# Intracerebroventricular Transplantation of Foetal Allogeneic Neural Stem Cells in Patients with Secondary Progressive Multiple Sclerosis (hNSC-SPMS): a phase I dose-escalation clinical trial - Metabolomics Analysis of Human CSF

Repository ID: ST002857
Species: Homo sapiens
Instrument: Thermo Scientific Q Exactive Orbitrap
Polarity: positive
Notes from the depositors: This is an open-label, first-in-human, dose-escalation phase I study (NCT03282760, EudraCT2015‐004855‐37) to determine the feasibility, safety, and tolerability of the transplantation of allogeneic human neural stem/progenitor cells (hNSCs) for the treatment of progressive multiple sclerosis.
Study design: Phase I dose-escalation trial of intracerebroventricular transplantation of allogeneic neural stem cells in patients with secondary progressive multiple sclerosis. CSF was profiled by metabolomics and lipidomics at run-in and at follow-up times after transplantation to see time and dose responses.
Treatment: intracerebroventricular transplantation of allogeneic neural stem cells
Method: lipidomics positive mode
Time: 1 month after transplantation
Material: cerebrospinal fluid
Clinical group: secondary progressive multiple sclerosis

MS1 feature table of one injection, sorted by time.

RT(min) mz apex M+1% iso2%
2.02 589.3272 3.2e5 - -
2.02 425.1093 3.1e5 - -
2.04 649.1231 1.4e6 50 54
2.04 657.2248 4.3e5 57 -
2.04 642.2087 3.5e5 49 -
2.06 628.1939 1.4e8 58 44
2.06 669.2203 1.3e7 63 41
2.06 611.1675 6.0e6 58 43
2.06 633.1491 5.2e6 55 35
2.06 593.1572 4.8e6 52 36
2.06 241.0739 3.4e6 - -
2.06 389.1112 2.6e6 27 20
2.06 739.6046 1.7e6 - -
2.06 577.1258 6.0e5 42 -
2.06 656.2253 6.0e5 - -
2.06 374.3021 4.6e5 32 -
2.06 242.0727 4.3e5 - -
2.06 243.0709 3.7e5 - -
2.06 310.3103 3.4e5 - -
2.08 381.2969 3.0e7 24 3
2.08 341.3047 2.8e6 21 -
2.08 359.3150 1.7e6 26 -
2.08 441.3055 1.0e6 34 -
2.08 397.2712 6.2e5 - -
2.10 558.1350 1.1e6 - -
2.10 563.0893 9.7e5 45 36
2.10 711.5744 4.9e5 38 -
2.10 427.3027 4.0e5 29 -
2.15 654.3306 1.6e6 31 8
2.15 637.3040 1.5e6 40 -
2.15 614.1429 8.8e5 55 38
2.15 413.2644 8.1e5 - -
2.15 149.0231 7.7e5 - -
2.15 695.3571 6.2e5 39 -
2.15 819.2360 4.6e5 - -
2.15 336.3259 3.9e5 37 -
2.15 778.2099 3.8e5 - -
2.17 568.1908 1.0e7 48 31
2.17 354.3357 3.5e5 24 -
2.17 412.3883 3.4e5 - -
2.19 371.1008 2.6e8 36 19
2.19 554.1754 1.6e8 51 34
2.19 537.1490 3.6e7 48 32
2.19 519.1384 2.0e7 48 31
2.19 595.2017 8.9e6 47 31
2.19 559.1310 8.3e6 48 31
2.19 315.0926 4.5e6 - -
2.19 415.1268 4.2e6 - -
2.19 503.1070 2.9e6 42 29
2.19 375.0932 2.7e6 17 4
2.19 575.1045 2.1e6 52 45
2.19 376.3179 1.4e6 28 -
2.19 582.2064 1.2e6 52 34
2.19 316.0920 7.8e5 - -
2.19 147.0656 5.7e5 - -
2.19 317.0892 4.7e5 19 -
2.19 341.0529 4.4e5 26 -
2.19 536.1654 3.8e5 - -
2.21 635.1280 2.5e6 56 45
2.21 683.5430 2.0e6 34 12
2.21 523.0971 1.4e6 39 28
2.21 595.1364 1.3e6 43 -
2.21 369.2399 6.3e5 - -
2.21 659.2869 4.8e5 38 -
2.21 583.1539 3.9e5 - -
2.21 475.0024 3.3e5 41 -
2.21 759.5274 3.0e5 - -
2.23 353.2658 4.8e7 20 3
2.23 313.2733 5.3e6 21 2
2.23 331.2838 2.9e6 24 -
2.23 282.2789 2.6e6 22 -
2.23 413.2755 1.5e6 37 17
2.23 623.0561 1.4e6 50 41
2.23 618.1008 7.8e5 57 46
2.23 429.2517 6.9e5 23 -
2.23 743.5498 6.0e5 - -
2.23 483.2712 4.6e5 - -
2.23 126.2436 4.1e5 - -
2.23 435.2563 3.7e5 26 -
2.23 423.2138 3.7e5 30 -
2.23 441.2247 3.4e5 26 -
2.25 702.2125 4.0e7 67 51
2.25 743.2388 6.2e6 63 -
2.25 690.1395 1.8e6 56 -
2.25 695.0950 1.8e6 59 45
2.25 693.1370 3.4e5 - -
2.29 494.1724 5.5e6 39 24
2.29 338.3413 2.7e6 24 3
2.29 477.1460 2.4e6 40 22
2.29 237.0790 1.9e6 - -
2.29 499.1278 6.3e5 31 -
2.29 449.1150 5.2e5 - -
2.29 360.3234 5.1e5 - -
2.29 505.0862 4.2e5 41 -
2.29 409.3287 3.5e5 - -
2.31 540.1237 8.3e5 45 34
2.31 688.1596 4.0e5 48 -
2.35 463.1301 3.8e7 42 24
2.35 480.1568 2.9e7 44 25
2.35 505.1771 8.4e6 41 23
2.35 429.0884 8.4e6 35 21
2.35 485.1121 5.0e6 39 23
2.35 415.0362 4.1e6 32 20
2.35 642.2094 3.8e6 56 40
2.35 359.0282 1.3e6 26 15
2.35 523.1879 1.1e6 40 24
2.35 507.0947 9.0e5 37 26
2.35 547.2240 8.6e5 48 30
2.35 501.0858 8.5e5 40 23
2.35 447.0992 8.3e5 35 24
2.35 489.1460 8.1e5 34 21
2.35 692.1384 7.5e5 - -
2.35 467.1246 7.0e5 27 -
2.35 484.1506 6.7e5 - -
2.35 341.0167 6.5e5 27 17
2.35 486.1459 6.2e5 42 23
2.35 545.1203 6.1e5 52 50
2.35 433.1376 5.6e5 31 15
2.35 487.1666 5.4e5 41 15
2.35 391.0905 4.9e5 27 -
2.35 475.0944 3.8e5 40 21
2.35 326.9640 3.2e5 - -
2.39 628.1941 1.5e8 58 43
2.39 669.2204 1.3e7 58 41
2.39 611.1677 6.7e6 57 36
2.39 593.1572 5.1e6 54 36
2.39 633.1492 4.9e6 55 40
2.39 389.1113 2.7e6 25 18
2.39 649.1233 1.2e6 56 45
2.39 577.1258 6.6e5 41 36
2.39 243.0709 3.6e5 - -
2.41 776.2312 9.7e6 70 60
2.41 817.2575 2.7e6 78 57
2.41 656.2255 6.4e5 53 38
2.41 781.1861 3.5e5 69 54
2.45 310.3102 4.3e5 22 -
2.47 381.2971 3.1e7 23 3
2.47 341.3048 2.2e6 25 3
2.47 739.6053 1.8e6 46 -
2.47 359.3152 1.5e6 20 -
2.47 441.3058 1.1e6 38 11
2.47 397.2712 5.3e5 25 -
2.47 457.2834 4.0e5 26 -
2.47 483.2717 3.7e5 - -
2.47 799.6137 3.0e5 - -
2.50 614.1426 1.1e6 57 38
2.52 568.1913 1.1e7 52 34
2.52 519.1386 4.2e6 - -
2.52 521.1358 1.3e6 35 -
2.52 716.2283 1.2e6 67 -
2.52 609.2180 8.9e5 51 34
2.52 503.1072 7.0e5 - -
2.52 573.1466 3.7e5 50 32
2.52 551.1649 3.3e5 45 31
2.54 630.1734 7.8e6 56 42
2.54 850.2499 3.4e6 81 64
2.54 635.1285 3.2e6 57 40
2.54 595.1361 2.1e6 51 34
2.54 891.2764 1.8e6 89 68
2.54 523.0972 1.5e6 48 29
2.54 671.1985 8.1e5 60 40
2.54 583.1543 7.1e5 42 27
2.54 613.1458 4.7e5 - -
2.54 655.1938 4.6e5 51 37
2.54 475.0031 4.6e5 43 24
2.54 563.0740 4.4e5 48 38
2.54 579.1051 4.0e5 55 34
2.56 702.2127 6.3e7 66 52
2.56 743.2389 1.3e7 69 51
2.56 391.2838 4.8e6 26 3
2.56 707.1678 2.1e6 59 48
2.56 667.1757 1.5e6 59 42
2.56 149.0232 1.4e6 9 -
2.56 413.2658 1.1e6 27 -
2.56 279.1589 8.3e5 15 -
2.56 685.1863 7.5e5 65 58
2.56 209.0807 5.5e5 15 -
2.56 723.1417 5.3e5 69 55
2.56 191.0701 4.9e5 18 -
2.56 730.2441 3.7e5 60 45
2.56 167.0338 3.5e5 - -
2.58 690.1394 1.4e6 - -
2.58 371.3153 3.6e5 26 -
2.64 790.2468 4.0e5 69 48
2.64 688.1602 3.7e5 55 -
2.69 642.2098 5.4e6 59 40
2.69 338.3414 3.7e6 23 3
2.69 683.2363 1.1e6 65 40
2.71 776.2314 1.3e7 74 60
2.71 817.2577 5.7e6 76 60
2.71 781.1874 5.3e5 69 53
2.79 762.1796 1.3e6 71 56
2.81 850.2504 3.4e6 82 68
2.81 891.2768 2.6e6 85 71
2.81 716.2286 1.6e6 66 50
2.81 757.2552 5.9e5 65 49
2.92 924.2694 1.2e6 82 73
2.92 965.2960 9.9e5 84 76
2.92 595.1366 4.0e5 54 39
2.92 790.2475 3.7e5 70 60
